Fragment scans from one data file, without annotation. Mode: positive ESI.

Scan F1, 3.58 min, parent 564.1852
strong (>30%): 176.082 388.154 564.185
weak (<5%): 148.051

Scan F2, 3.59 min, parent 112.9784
strong (>30%): 71.952
weak (<5%): 90.001

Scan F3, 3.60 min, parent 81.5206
strong (>30%): 56.965 79.018
medium (5-30%): 70.013

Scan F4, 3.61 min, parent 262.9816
strong (>30%): 104.992
medium (5-30%): 262.982

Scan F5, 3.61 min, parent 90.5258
strong (>30%): 79.018
medium (5-30%): 56.965 70.013 88.023
weak (<5%): 77.013

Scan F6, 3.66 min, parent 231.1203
strong (>30%): 231.120
weak (<5%): 73.065 98.975 116.986 134.996 177.007

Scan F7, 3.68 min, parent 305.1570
strong (>30%): 305.157
weak (<5%): 64.977 222.967

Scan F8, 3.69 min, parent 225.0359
strong (>30%): 141.014 158.977
medium (5-30%): 98.975 100.112 123.003 140.966 201.024 201.043 206.982 214.033

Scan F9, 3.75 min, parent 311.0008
strong (>30%): 287.985 305.996
medium (5-30%): 208.028 269.975
weak (<5%): 226.039

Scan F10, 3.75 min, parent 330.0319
strong (>30%): 287.985
medium (5-30%): 208.028 269.974 305.996

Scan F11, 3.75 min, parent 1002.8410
strong (>30%): 126.055 186.076 204.086 274.092
medium (5-30%): 167.034 175.035 292.104 771.397 785.800 975.447

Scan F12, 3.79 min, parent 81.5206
strong (>30%): 56.965 79.018
medium (5-30%): 70.013

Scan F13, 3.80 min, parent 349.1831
strong (>30%): 349.183

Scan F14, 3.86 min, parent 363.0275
strong (>30%): 175.034 338.983 340.077 345.019
medium (5-30%): 169.212 253.036 263.726 304.969 322.064 363.030

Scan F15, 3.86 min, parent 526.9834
strong (>30%): 368.995 374.939 444.981 462.992 526.984
medium (5-30%): 234.960 400.991 402.970 442.985 466.962

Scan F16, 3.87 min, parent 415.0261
strong (>30%): 175.034
medium (5-30%): 309.068 327.079 333.023 415.027
weak (<5%): 284.996 303.007 371.068 397.047

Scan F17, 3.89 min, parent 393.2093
strong (>30%): 393.209
weak (<5%): 234.960

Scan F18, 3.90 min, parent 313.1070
strong (>30%): 98.975 116.986 181.084 313.107
medium (5-30%): 123.042 183.063 208.043 271.077 271.095 295.097

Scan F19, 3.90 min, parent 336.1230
strong (>30%): 98.975 313.107
medium (5-30%): 116.986 134.996 168.102 271.097 295.096 331.118
weak (<5%): 151.039 175.034

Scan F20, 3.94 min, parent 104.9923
strong (>30%): 81.014 82.005 95.049 104.992
medium (5-30%): 60.958 77.039 91.010

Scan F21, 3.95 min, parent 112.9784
strong (>30%): 71.952
medium (5-30%): 90.001

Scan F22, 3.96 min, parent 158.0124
strong (>30%): 56.965 98.975 117.022
medium (5-30%): 97.991 116.972 116.986 135.033 140.002
weak (<5%): 115.007 134.959

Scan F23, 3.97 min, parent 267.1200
strong (>30%): 113.964 267.121
medium (5-30%): 97.969 104.992 131.974 179.104 209.079 242.094 244.027 244.110

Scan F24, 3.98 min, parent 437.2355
strong (>30%): 437.236

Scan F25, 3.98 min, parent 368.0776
strong (>30%): 194.080 309.028
medium (5-30%): 267.017 268.026 283.017 301.027 308.058 327.039 345.017 363.027

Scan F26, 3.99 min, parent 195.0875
strong (>30%): 195.088
medium (5-30%): 138.066

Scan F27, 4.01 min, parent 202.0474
strong (>30%): 119.019 161.041 161.066 179.978
medium (5-30%): 56.965 98.976 101.008 120.965 137.029 161.968

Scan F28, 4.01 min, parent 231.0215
strong (>30%): 208.006
medium (5-30%): 73.065 98.976 101.964 105.034 116.986 175.010 196.033 205.039 231.022

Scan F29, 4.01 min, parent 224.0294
strong (>30%): 224.030
weak (<5%): 105.034 116.966 139.982 156.998 180.039 197.029 199.045 201.044 201.060

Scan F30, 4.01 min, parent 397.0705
strong (>30%): 192.033 210.044 236.023 254.034 327.080 327.103 345.090 397.072
medium (5-30%): 303.006 309.069

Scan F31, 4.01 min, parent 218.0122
strong (>30%): 192.033 210.044
medium (5-30%): 56.965 98.975 116.986 174.023 175.985 176.023 194.991
weak (<5%): 134.997

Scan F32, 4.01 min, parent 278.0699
strong (>30%): 192.033 210.044 236.023 254.034
medium (5-30%): 174.023 218.012
weak (<5%): 228.054 259.040 276.054

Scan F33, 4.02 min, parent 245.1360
strong (>30%): 245.136
weak (<5%): 56.965 80.948 98.975 105.034 113.964 118.962 155.003 203.023 221.033

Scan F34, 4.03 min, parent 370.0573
strong (>30%): 124.123 211.924 258.005 276.017 304.964 326.008 327.989 347.019 368.003 370.058

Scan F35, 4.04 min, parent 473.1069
strong (>30%): 175.034 473.107
medium (5-30%): 403.138
weak (<5%): 86.096

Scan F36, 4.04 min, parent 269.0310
strong (>30%): 56.965 98.975 98.987 116.986 143.038 161.049 205.038 247.048
medium (5-30%): 116.997 134.997

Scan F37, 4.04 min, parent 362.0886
strong (>30%): 251.093 321.062 339.073
medium (5-30%): 269.104
weak (<5%): 233.082 239.093 362.090

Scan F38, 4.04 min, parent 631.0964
strong (>30%): 175.034 479.050 549.091 631.093
medium (5-30%): 70.065 327.078 391.073 419.029 437.041 571.072

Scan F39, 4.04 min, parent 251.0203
strong (>30%): 56.965 97.991 143.038 161.049 205.039
medium (5-30%): 116.002 179.059 223.049 228.055 251.021

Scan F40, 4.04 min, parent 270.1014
strong (>30%): 56.965 97.991 98.975 98.987 116.986 143.038 161.049 205.038 247.048
medium (5-30%): 229.039

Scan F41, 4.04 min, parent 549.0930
strong (>30%): 549.093
medium (5-30%): 175.035 375.042 393.051 409.011 437.041 479.124 486.469 505.101 507.082

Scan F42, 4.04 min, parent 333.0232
strong (>30%): 175.034

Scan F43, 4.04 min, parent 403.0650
strong (>30%): 175.034
medium (5-30%): 403.065

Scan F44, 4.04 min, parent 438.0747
strong (>30%): 327.079 345.090 415.059 433.069
medium (5-30%): 284.996 303.006 309.069 321.018 373.049 397.048

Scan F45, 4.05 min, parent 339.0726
strong (>30%): 175.034 251.093 256.965 274.976
medium (5-30%): 98.975 180.979 198.989 269.104 292.986 339.073

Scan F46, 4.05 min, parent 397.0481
strong (>30%): 303.007 309.068 327.079 345.090
medium (5-30%): 241.006 259.017 284.996 321.017 373.047 397.047

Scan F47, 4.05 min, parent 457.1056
strong (>30%): 216.950 234.960 298.953 374.939 392.949
medium (5-30%): 252.971 256.965 274.975 415.058 433.069

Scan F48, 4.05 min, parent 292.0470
strong (>30%): 251.021 269.031
medium (5-30%): 138.968 154.086 227.023 292.047
weak (<5%): 56.965 98.975 121.028 140.069

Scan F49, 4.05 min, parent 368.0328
strong (>30%): 283.017 301.027 345.017 363.028
medium (5-30%): 214.954 232.965 303.007 319.038 327.006
weak (<5%): 172.943

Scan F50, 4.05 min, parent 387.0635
strong (>30%): 283.017 301.027 345.017 363.028
medium (5-30%): 175.034 214.955 232.965 319.038 327.007 368.995

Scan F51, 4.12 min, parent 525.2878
strong (>30%): 525.288
weak (<5%): 58.366

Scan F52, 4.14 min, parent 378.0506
strong (>30%): 274.040
medium (5-30%): 231.034 244.092 276.056
weak (<5%): 155.998 174.009 191.003 243.088 259.076 276.032

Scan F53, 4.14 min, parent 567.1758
strong (>30%): 259.076 277.086 567.176
medium (5-30%): 260.060 344.128 479.197 523.185
weak (<5%): 142.017 188.038 303.065

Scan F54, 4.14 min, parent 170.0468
strong (>30%): 114.972 128.951 146.962
medium (5-30%): 96.961 111.984 138.039 146.974 164.985
weak (<5%): 91.054 137.988

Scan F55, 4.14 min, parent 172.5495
strong (>30%): 91.054 161.042
medium (5-30%): 71.952 112.979 138.039 142.018 147.044 152.036 158.013 170.047

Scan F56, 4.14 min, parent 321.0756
strong (>30%): 64.977 80.948 259.076
medium (5-30%): 97.992 104.992 156.991 238.939 247.038 277.048 277.087

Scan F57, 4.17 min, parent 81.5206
strong (>30%): 56.965 79.018
medium (5-30%): 70.013

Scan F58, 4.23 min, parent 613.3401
strong (>30%): 613.340
medium (5-30%): 372.869 390.879 412.884 530.857 548.868
weak (<5%): 64.977 272.904 430.895 531.860

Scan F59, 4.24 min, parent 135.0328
strong (>30%): 93.037
medium (5-30%): 56.965 75.026
weak (<5%): 74.931 107.086 116.986 117.022 135.034

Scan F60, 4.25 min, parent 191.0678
strong (>30%): 131.002 149.012 191.068
medium (5-30%): 56.965 98.975 116.986 163.059 167.023 167.951 167.996

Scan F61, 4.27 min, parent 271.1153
strong (>30%): 123.042 197.079 271.116
medium (5-30%): 83.010 98.975 116.986 125.021 137.057 229.038 229.075

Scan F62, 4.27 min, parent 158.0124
strong (>30%): 56.965 98.975 116.986 117.022 135.033
medium (5-30%): 97.991 116.972 134.996 140.002 158.013

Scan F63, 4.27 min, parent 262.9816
strong (>30%): 104.992
medium (5-30%): 262.982

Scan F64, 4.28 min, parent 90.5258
strong (>30%): 79.018
medium (5-30%): 56.965 68.008 70.013 77.013 88.023

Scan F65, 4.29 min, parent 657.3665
strong (>30%): 657.366
medium (5-30%): 64.977 73.041 334.924 492.911
weak (<5%): 104.992 167.002 416.876 574.861 574.916

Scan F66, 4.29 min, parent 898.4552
strong (>30%): 70.065 239.103 360.214 898.449
medium (5-30%): 182.081 440.177 444.263 515.767 733.904 816.880

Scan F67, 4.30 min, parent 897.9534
strong (>30%): 70.065 182.081 239.103 440.178 897.951
medium (5-30%): 64.977 231.098 335.089 610.865 895.688

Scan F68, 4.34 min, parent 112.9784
strong (>30%): 71.952
medium (5-30%): 90.001
weak (<5%): 81.014 99.006

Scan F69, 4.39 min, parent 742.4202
strong (>30%): 714.424 742.419
medium (5-30%): 70.065 314.145 331.172 442.204 601.340 629.336
weak (<5%): 227.113 496.859

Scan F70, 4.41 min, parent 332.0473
strong (>30%): 98.976 230.963 248.974 257.316 286.116 290.002 290.948 293.326 308.996
medium (5-30%): 195.184

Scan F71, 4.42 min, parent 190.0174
strong (>30%): 148.991 167.002 185.012
medium (5-30%): 56.965 162.055

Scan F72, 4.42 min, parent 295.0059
strong (>30%): 230.964 248.974 266.985
medium (5-30%): 148.991 167.002 176.935 185.012 194.946 212.955 271.991

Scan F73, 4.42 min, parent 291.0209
strong (>30%): 98.975 230.963 248.974 266.985
medium (5-30%): 116.986 148.992 167.002 185.012 233.079 272.937

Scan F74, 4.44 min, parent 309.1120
strong (>30%): 98.975 116.986
medium (5-30%): 64.977 134.996 163.073 169.047 251.090 285.112 291.121 309.112

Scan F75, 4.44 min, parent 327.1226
strong (>30%): 98.976 123.042 253.105 309.112 327.122
medium (5-30%): 116.986 227.059 234.961 267.121 309.132

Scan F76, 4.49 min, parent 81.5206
strong (>30%): 56.965 79.018
medium (5-30%): 70.013

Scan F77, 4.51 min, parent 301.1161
strong (>30%): 301.116
medium (5-30%): 64.977 98.976 120.081 136.940 232.965 255.113
weak (<5%): 214.954 218.970 278.968

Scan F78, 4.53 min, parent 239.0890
strong (>30%): 239.089
medium (5-30%): 174.901 192.911 210.922
weak (<5%): 80.948 156.890 215.927 216.912 233.938 234.922

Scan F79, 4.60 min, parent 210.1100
strong (>30%): 210.110
medium (5-30%): 187.028
weak (<5%): 56.965 98.975 128.963 168.190 169.990 187.006 189.067 205.038

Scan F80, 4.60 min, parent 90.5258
strong (>30%): 79.018
medium (5-30%): 56.965 68.008 70.013 77.013 88.023

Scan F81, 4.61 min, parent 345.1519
strong (>30%): 104.992 262.982
medium (5-30%): 123.042 137.057 197.079 271.115 345.153
weak (<5%): 179.068 180.979

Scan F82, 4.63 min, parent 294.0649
strong (>30%): 234.007 252.018 270.029
medium (5-30%): 176.002 190.018 194.012 208.028 215.997 226.039 275.034

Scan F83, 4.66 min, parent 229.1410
strong (>30%): 229.141
weak (<5%): 64.977 98.975 116.986 146.918

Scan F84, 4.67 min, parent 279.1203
strong (>30%): 104.992 279.121
medium (5-30%): 98.975 149.024 158.997 191.104 221.115 260.958
weak (<5%): 201.046 256.012

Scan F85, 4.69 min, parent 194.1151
strong (>30%): 194.115
medium (5-30%): 169.990 170.943 170.991 171.033 189.044
weak (<5%): 56.965 133.927 152.933 153.979

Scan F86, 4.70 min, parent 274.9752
strong (>30%): 252.018 256.965 274.975
medium (5-30%): 98.975 116.986 190.018 194.013 208.028 234.007 270.029

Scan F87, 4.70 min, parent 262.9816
strong (>30%): 104.992
weak (<5%): 262.982

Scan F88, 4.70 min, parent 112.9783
strong (>30%): 71.952
medium (5-30%): 90.001

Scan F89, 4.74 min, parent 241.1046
strong (>30%): 241.105
medium (5-30%): 98.975 116.986
weak (<5%): 82.945 83.021 134.996 156.998 158.013 180.979 235.922

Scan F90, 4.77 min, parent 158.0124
strong (>30%): 56.965 98.975 116.986 117.022 135.033
medium (5-30%): 97.991 115.007 116.972 134.997 158.013

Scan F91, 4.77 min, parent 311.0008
strong (>30%): 206.013 224.023 287.985
medium (5-30%): 178.018 180.033 188.002 248.034 269.975 294.140 305.995

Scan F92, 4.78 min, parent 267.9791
strong (>30%): 225.969 267.979
medium (5-30%): 117.057 143.073
weak (<5%): 197.974

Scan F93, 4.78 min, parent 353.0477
strong (>30%): 206.013 224.023 287.985 334.924
medium (5-30%): 176.935 188.002 216.950 234.961 269.975 305.995

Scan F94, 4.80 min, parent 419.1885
strong (>30%): 123.042 137.057 197.079 272.905 336.898 336.924 358.978 419.195
medium (5-30%): 254.894 271.117

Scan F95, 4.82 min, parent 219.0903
strong (>30%): 98.975 116.986
medium (5-30%): 134.997 159.008 159.033 172.943 177.019 177.044
weak (<5%): 154.932 177.007

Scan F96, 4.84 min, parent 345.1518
strong (>30%): 104.992 123.042 197.079 262.982 345.152
medium (5-30%): 137.057 179.068 271.116
weak (<5%): 64.977 180.979

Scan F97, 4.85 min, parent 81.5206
strong (>30%): 56.965 79.018
medium (5-30%): 70.013
weak (<5%): 53.039

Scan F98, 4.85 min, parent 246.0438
strong (>30%): 223.028 241.039
medium (5-30%): 187.007 205.017
weak (<5%): 56.965 246.044

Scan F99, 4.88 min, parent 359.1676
strong (>30%): 64.977 123.042 183.099 201.049 234.960 298.952 315.042
medium (5-30%): 72.026 197.078 275.978

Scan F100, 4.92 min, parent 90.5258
strong (>30%): 70.013 79.018 88.023
medium (5-30%): 56.965 68.008 77.013 88.004

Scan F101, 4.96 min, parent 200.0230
strong (>30%): 98.975 99.979 116.986 118.967 177.981
medium (5-30%): 117.989 133.991 134.997 158.013 159.970

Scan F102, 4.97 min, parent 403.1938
strong (>30%): 123.042 197.078 227.126 255.121 403.195
medium (5-30%): 137.057 183.063 211.094 271.116 329.158

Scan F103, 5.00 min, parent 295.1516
strong (>30%): 194.945 295.152
medium (5-30%): 123.042 176.935 181.084 212.956 216.950 221.114 234.961 237.110

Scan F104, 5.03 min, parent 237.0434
strong (>30%): 194.997 213.007
medium (5-30%): 98.976 132.996 151.007 169.018 176.986 187.028 231.018
weak (<5%): 56.965

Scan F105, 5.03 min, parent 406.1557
strong (>30%): 406.156

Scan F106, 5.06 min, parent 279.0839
strong (>30%): 104.992 261.074 279.084
medium (5-30%): 162.990 181.001 212.068 219.054 219.091 256.057 261.100

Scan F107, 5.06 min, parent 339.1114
strong (>30%): 256.965 274.975
medium (5-30%): 98.975 180.979 198.989 238.953 292.986 297.992 321.100
weak (<5%): 116.986

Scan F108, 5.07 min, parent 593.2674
strong (>30%): 285.123 510.903 584.263 593.267
medium (5-30%): 64.977 273.123 299.139 343.164 567.235 585.261

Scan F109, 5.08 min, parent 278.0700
strong (>30%): 194.997 213.007
medium (5-30%): 151.007 169.017 176.986 218.013 231.018 236.024 237.020
weak (<5%): 255.032

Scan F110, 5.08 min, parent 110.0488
strong (>30%): 77.999 87.004
weak (<5%): 96.010

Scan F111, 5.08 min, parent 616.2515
strong (>30%): 299.138 452.898 599.248 616.250
medium (5-30%): 64.977 301.117 313.118 325.118 327.134 534.851

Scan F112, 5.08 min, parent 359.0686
strong (>30%): 315.043 359.069
medium (5-30%): 214.954 289.028 333.053
weak (<5%): 175.064 216.970 219.090 232.965 307.038

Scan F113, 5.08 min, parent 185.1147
strong (>30%): 185.115
weak (<5%): 102.968 120.979

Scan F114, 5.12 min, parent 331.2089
strong (>30%): 331.209
weak (<5%): 175.150 189.771 191.910 202.111 215.061 281.043 285.123

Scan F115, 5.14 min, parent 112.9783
strong (>30%): 71.952
medium (5-30%): 90.001 99.006
weak (<5%): 89.002 101.012 112.978

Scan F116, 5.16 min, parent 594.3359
strong (>30%): 345.181 470.265
weak (<5%): 126.091 166.086 180.102 344.172

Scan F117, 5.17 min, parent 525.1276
strong (>30%): 349.096 367.107
medium (5-30%): 334.072 352.083 385.118 390.122 525.127
weak (<5%): 226.015 407.137 409.154

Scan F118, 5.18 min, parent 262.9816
strong (>30%): 104.992
weak (<5%): 262.982
